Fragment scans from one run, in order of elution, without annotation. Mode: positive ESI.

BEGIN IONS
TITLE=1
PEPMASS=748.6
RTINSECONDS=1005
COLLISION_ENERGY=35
557.4 29
572.3 21
627.1 65
668.4 39
684.8 21
687.8 31
705.7 80
748.9 100
END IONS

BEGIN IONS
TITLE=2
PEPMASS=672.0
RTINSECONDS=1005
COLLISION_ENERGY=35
275.3 12
280.8 24
335.6 27
353.2 19
364.6 24
455.1 46
473.4 4
513.0 25
567.3 47
601.7 8
634.5 42
635.7 100
644.3 55
645.1 29
654.1 9
671.6 15
END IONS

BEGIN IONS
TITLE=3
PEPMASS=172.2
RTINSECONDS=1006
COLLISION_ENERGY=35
56.9 4
88.7 7
115.8 9
129.9 7
130.9 100
143.9 5
153.9 24
160.6 4
END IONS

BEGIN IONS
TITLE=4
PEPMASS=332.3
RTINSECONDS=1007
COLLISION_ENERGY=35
125.1 9
139.0 5
157.0 7
196.8 5
249.4 6
255.0 5
260.2 12
269.1 6
272.1 18
276.0 6
286.0 14
288.9 5
290.6 100
297.3 11
304.4 6
305.3 8
308.9 13
313.8 91
315.1 13
316.9 8
329.0 12
332.0 6
END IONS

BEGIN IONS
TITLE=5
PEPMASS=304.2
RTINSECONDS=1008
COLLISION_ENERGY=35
141.0 9
178.0 4
199.3 12
205.0 17
208.0 5
228.1 11
232.1 10
242.2 11
255.1 5
257.1 9
258.7 8
259.9 6
262.8 100
263.9 21
273.7 9
276.2 28
280.8 7
286.1 58
286.9 74
289.7 4
END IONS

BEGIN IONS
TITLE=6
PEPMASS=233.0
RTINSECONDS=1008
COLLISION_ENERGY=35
176.9 4
191.8 100
209.8 11
215.0 5
217.9 12
END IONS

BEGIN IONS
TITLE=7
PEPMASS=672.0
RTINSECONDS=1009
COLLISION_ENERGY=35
265.4 14
318.3 29
335.5 17
352.6 24
411.2 18
455.2 100
473.0 10
513.3 71
531.2 19
599.7 40
626.4 27
627.5 55
640.3 14
655.6 29
END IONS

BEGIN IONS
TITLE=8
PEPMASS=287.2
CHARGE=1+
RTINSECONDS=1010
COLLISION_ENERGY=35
98.7 8
108.9 7
125.0 7
160.9 7
163.0 11
174.3 8
175.0 10
176.9 6
187.0 9
199.0 25
203.2 15
205.2 9
213.1 11
224.9 17
227.2 11
229.3 7
231.2 9
241.0 5
242.1 8
245.3 15
269.2 100
270.8 18
END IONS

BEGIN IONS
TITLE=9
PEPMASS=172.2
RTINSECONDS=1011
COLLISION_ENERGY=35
113.0 5
115.8 8
126.0 6
130.8 100
154.1 27
END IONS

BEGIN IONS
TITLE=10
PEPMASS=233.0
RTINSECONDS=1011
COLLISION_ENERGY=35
176.9 6
191.8 100
209.7 16
215.0 5
217.9 14
END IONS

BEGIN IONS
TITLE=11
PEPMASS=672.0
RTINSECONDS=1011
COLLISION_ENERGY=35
220.6 13
265.1 22
285.9 20
336.7 17
365.4 100
398.2 34
454.5 20
455.4 81
507.0 39
556.6 68
583.4 41
612.8 20
625.5 22
626.5 31
630.6 29
636.5 18
655.7 34
END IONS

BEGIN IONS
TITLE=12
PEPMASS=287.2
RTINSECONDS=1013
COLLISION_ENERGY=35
125.0 5
149.1 8
150.9 5
160.7 9
163.0 6
173.1 6
175.0 10
177.0 16
191.1 12
199.0 22
201.3 6
213.2 11
224.9 11
227.5 5
241.1 7
245.2 17
255.1 5
259.2 10
269.0 100
270.1 6
270.8 9
273.1 5
END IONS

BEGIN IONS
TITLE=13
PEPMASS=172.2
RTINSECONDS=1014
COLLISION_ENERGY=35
88.9 8
112.8 5
115.8 6
125.9 7
129.9 13
130.8 100
154.0 46
155.0 5
END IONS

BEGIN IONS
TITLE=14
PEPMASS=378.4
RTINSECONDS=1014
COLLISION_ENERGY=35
193.1 10
237.1 4
310.8 7
333.1 100
336.9 13
361.1 24
END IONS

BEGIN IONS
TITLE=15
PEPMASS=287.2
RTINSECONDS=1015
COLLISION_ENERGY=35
111.0 5
121.1 8
130.9 7
149.0 8
151.0 7
159.2 5
161.1 6
163.1 12
173.0 7
177.1 21
186.8 9
187.5 6
199.0 17
215.1 10
225.1 13
227.1 13
229.0 6
245.1 7
246.0 7
259.1 23
269.2 100
270.9 11
END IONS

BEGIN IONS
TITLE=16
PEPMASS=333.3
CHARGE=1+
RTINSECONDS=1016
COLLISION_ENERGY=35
116.9 35
133.1 5
135.1 6
139.1 9
140.9 28
150.8 11
165.0 9
175.0 23
176.9 5
181.0 7
193.1 100
198.6 6
205.1 10
256.8 29
270.7 6
274.9 13
277.2 6
287.6 10
289.1 8
305.2 10
315.1 40
333.5 14
END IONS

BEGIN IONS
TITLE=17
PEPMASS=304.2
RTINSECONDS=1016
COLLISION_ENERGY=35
109.2 5
199.0 15
208.1 7
213.0 6
219.0 8
220.2 11
221.8 5
226.3 8
227.9 5
232.1 6
245.3 11
257.8 13
259.1 4
260.5 6
262.9 44
263.7 24
280.6 25
284.2 8
285.6 20
286.2 54
286.9 100
290.0 5
END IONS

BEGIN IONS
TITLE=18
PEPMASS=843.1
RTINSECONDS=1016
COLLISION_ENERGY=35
718.7 83
771.6 51
780.6 100
792.4 37
825.3 86
843.2 22
END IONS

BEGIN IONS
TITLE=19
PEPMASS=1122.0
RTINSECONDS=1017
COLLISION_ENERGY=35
432.4 5
666.0 7
678.1 6
766.0 14
768.2 5
778.0 25
779.1 6
789.9 7
878.1 22
879.1 9
890.0 36
891.1 5
970.3 11
970.9 5
989.9 100
991.0 34
1122.0 53
END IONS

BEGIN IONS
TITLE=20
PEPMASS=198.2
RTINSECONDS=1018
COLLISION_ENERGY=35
66.9 22
68.9 48
71.9 20
78.8 30
80.9 61
82.9 100
85.9 24
92.9 41
94.8 44
96.9 78
99.8 38
105.9 23
106.9 79
110.9 41
113.9 37
121.0 60
124.9 34
127.9 37
134.9 20
156.1 17
163.1 18
180.1 36
END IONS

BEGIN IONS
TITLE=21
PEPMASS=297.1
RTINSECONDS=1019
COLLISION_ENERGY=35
279.2 7
281.0 100
END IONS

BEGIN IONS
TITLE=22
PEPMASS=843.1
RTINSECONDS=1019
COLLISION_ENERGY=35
742.2 100
796.5 42
825.6 84
END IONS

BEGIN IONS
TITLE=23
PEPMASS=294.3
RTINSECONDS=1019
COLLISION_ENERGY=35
249.0 100
252.8 4
253.9 5
276.2 7
END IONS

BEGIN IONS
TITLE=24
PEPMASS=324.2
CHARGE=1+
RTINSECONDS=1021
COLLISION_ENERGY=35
268.1 100
END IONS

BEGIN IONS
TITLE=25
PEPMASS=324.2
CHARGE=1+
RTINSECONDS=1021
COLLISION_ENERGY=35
268.2 30
269.1 100
END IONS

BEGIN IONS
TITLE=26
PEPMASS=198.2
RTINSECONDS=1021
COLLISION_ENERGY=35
66.9 17
68.9 44
72.0 13
78.9 23
80.8 50
82.8 86
85.8 16
92.9 40
95.0 35
96.9 100
99.9 29
104.9 10
107.0 42
109.0 12
110.7 40
114.0 12
121.0 43
128.0 20
135.0 11
137.9 10
156.1 19
180.1 24
END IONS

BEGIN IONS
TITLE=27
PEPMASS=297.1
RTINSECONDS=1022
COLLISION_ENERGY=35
279.2 9
281.0 100
END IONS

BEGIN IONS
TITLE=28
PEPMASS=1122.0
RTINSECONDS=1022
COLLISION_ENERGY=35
654.7 5
765.8 5
778.1 12
878.0 27
890.1 42
989.9 100
991.1 12
1122.0 40
END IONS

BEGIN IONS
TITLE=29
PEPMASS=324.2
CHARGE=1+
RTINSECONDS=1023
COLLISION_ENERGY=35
268.1 100
END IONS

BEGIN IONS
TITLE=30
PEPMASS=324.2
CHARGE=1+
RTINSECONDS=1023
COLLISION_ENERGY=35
268.3 38
269.1 100
307.0 6
END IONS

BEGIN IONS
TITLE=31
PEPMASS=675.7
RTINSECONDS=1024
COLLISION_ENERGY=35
216.9 21
294.4 26
385.3 24
500.8 29
586.1 100
605.1 14
641.1 34
657.7 14
659.0 18
675.5 20
END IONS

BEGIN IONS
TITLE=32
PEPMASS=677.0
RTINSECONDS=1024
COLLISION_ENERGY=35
335.7 43
396.6 51
415.3 15
530.8 51
565.2 26
631.1 52
635.9 64
658.7 34
659.5 66
676.7 100
END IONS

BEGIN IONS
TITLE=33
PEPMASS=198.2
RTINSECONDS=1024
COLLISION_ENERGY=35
66.7 11
68.9 59
71.9 15
78.8 19
80.9 49
82.9 100
85.1 11
86.0 19
92.9 44
95.0 46
96.9 86
100.0 27
106.1 13
106.9 52
111.0 51
114.0 22
121.0 50
125.0 22
128.0 19
156.1 21
163.1 27
180.1 25
END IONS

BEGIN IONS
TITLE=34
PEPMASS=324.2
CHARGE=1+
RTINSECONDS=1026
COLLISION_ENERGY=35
268.1 100
END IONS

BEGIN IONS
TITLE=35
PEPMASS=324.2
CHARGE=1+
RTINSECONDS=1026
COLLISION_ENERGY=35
268.1 34
269.1 100
END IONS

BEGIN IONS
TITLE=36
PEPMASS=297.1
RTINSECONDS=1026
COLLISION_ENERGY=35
279.1 8
281.1 100
END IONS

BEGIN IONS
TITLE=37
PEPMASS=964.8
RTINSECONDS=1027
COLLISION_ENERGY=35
506.3 36
595.6 25
905.7 16
928.8 37
964.7 100
END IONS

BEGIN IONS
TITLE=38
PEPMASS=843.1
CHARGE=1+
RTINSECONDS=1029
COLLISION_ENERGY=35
370.9 22
603.3 100
762.2 82
792.4 73
828.5 48
END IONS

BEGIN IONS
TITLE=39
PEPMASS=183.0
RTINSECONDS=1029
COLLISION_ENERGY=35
141.8 100
END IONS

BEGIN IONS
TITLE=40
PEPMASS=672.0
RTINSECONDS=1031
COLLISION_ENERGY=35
219.0 51
220.9 18
223.1 12
321.1 17
331.6 47
334.4 19
341.0 60
353.2 23
397.4 22
415.1 26
455.2 80
463.4 58
472.5 41
513.2 22
566.9 19
613.4 20
626.0 24
635.5 20
653.6 100
654.2 64
655.4 44
671.6 38
END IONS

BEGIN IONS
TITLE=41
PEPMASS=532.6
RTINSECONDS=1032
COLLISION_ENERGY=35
280.2 6
282.4 100
283.4 9
406.8 5
491.2 5
513.8 6
532.7 16
END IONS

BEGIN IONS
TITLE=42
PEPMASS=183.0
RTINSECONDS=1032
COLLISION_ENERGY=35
141.8 100
164.9 5
END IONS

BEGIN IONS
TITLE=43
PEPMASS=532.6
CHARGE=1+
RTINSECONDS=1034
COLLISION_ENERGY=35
281.4 7
282.3 100
283.6 7
307.7 5
332.0 6
378.7 4
452.9 6
489.8 10
514.6 24
515.4 21
532.7 27
END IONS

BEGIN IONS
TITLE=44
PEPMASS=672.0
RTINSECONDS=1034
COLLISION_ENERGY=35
300.8 26
316.0 20
319.3 25
345.2 24
397.2 17
455.3 55
473.2 45
599.6 34
603.7 21
612.8 76
631.0 18
654.1 100
671.8 42
END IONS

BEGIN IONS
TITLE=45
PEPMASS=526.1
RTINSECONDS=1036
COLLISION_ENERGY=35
175.0 10
221.5 35
251.0 14
258.9 13
279.0 14
282.9 22
308.5 14
330.9 12
341.1 26
366.7 60
385.3 23
403.1 18
447.6 25
448.5 29
481.0 22
484.0 15
484.7 10
486.0 25
503.6 40
507.7 29
509.0 100
516.4 23
END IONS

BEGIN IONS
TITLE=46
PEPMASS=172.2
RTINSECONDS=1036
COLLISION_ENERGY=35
89.8 4
115.9 8
130.8 100
143.9 6
154.1 36
154.9 5
END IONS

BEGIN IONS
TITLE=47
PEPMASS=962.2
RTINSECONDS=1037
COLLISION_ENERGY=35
925.6 100
END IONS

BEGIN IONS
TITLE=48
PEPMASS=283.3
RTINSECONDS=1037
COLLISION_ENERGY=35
88.8 9
94.9 6
96.9 5
108.9 7
132.9 29
135.0 9
149.0 10
169.9 7
170.9 11
171.8 9
176.9 23
195.0 8
213.0 19
239.2 5
241.0 32
241.9 16
247.1 24
255.1 6
265.1 100
266.4 8
267.1 30
268.2 13
END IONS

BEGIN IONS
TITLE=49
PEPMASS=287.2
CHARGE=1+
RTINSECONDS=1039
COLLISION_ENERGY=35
104.9 7
111.1 9
121.0 9
124.9 9
149.1 16
151.1 8
160.9 10
163.0 27
175.1 12
199.1 11
205.0 8
213.1 23
222.9 12
224.9 23
229.0 8
243.2 9
245.0 11
245.9 17
259.2 31
269.1 100
270.0 8
272.4 12
END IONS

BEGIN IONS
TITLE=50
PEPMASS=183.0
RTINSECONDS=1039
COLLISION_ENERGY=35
141.8 100
164.9 5
END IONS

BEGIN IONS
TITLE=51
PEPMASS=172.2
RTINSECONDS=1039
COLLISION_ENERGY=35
130.8 100
148.8 4
154.0 29
END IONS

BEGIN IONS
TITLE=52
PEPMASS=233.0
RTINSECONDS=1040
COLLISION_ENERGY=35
191.8 100
209.8 12
217.9 12
END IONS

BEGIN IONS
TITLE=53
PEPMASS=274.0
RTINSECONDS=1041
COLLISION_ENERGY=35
109.2 10
119.1 15
120.8 14
134.8 20
147.0 11
149.0 13
149.9 12
161.1 22
163.1 52
164.0 14
175.0 11
177.1 27
189.1 15
191.0 16
201.0 18
203.1 31
217.2 71
227.3 11
232.3 10
233.0 32
255.7 100
257.0 11
END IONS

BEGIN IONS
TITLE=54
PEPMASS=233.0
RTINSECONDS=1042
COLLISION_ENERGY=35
191.8 100
209.7 13
214.9 5
218.0 15
END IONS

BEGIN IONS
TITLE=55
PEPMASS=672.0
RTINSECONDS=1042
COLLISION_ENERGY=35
294.2 100
316.0 35
455.2 36
469.3 42
473.2 64
531.1 49
539.2 13
567.0 65
626.0 92
626.7 88
630.8 13
672.0 38
END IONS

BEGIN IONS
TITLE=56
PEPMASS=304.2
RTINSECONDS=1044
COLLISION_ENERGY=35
130.9 5
164.1 6
174.9 4
199.0 24
215.0 5
216.0 7
222.1 6
224.0 6
228.1 5
241.8 7
254.6 7
257.8 7
259.0 15
262.8 88
263.8 9
276.9 4
280.7 18
281.8 15
285.9 39
286.9 100
289.1 4
302.1 10
END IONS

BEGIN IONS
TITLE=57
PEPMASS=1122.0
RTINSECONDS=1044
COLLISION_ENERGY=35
678.0 5
755.8 4
778.0 7
779.0 9
789.9 11
877.9 14
878.9 13
890.1 40
989.9 100
991.0 31
1122.0 58
END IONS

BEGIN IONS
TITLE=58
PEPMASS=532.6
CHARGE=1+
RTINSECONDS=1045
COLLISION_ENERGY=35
281.3 9
282.4 100
283.2 19
433.2 6
445.5 5
486.6 6
490.7 5
491.8 10
513.2 4
515.0 6
532.7 11
END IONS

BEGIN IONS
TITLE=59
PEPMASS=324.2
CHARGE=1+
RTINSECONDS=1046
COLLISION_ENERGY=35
268.1 100
END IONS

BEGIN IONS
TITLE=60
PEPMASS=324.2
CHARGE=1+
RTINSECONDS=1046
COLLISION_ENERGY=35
213.1 4
268.1 29
269.1 100
END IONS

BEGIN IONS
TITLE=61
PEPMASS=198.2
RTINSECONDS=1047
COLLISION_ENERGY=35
66.9 18
68.9 37
72.0 22
80.9 45
82.9 100
92.9 28
94.9 44
96.9 88
100.0 32
104.8 12
107.0 57
109.0 14
111.0 38
114.0 21
120.9 59
125.0 16
128.0 26
135.0 16
139.1 12
142.1 14
156.1 13
180.0 34
END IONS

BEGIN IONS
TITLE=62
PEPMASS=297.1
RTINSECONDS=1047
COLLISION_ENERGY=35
279.3 10
281.0 100
END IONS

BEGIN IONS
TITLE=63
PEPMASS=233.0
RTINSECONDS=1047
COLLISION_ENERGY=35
176.8 4
191.8 100
209.8 14
215.0 4
218.0 11
END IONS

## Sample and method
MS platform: LTQ-FT (Thermo Fisher Scientific)
Sample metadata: a blank or control run
Project: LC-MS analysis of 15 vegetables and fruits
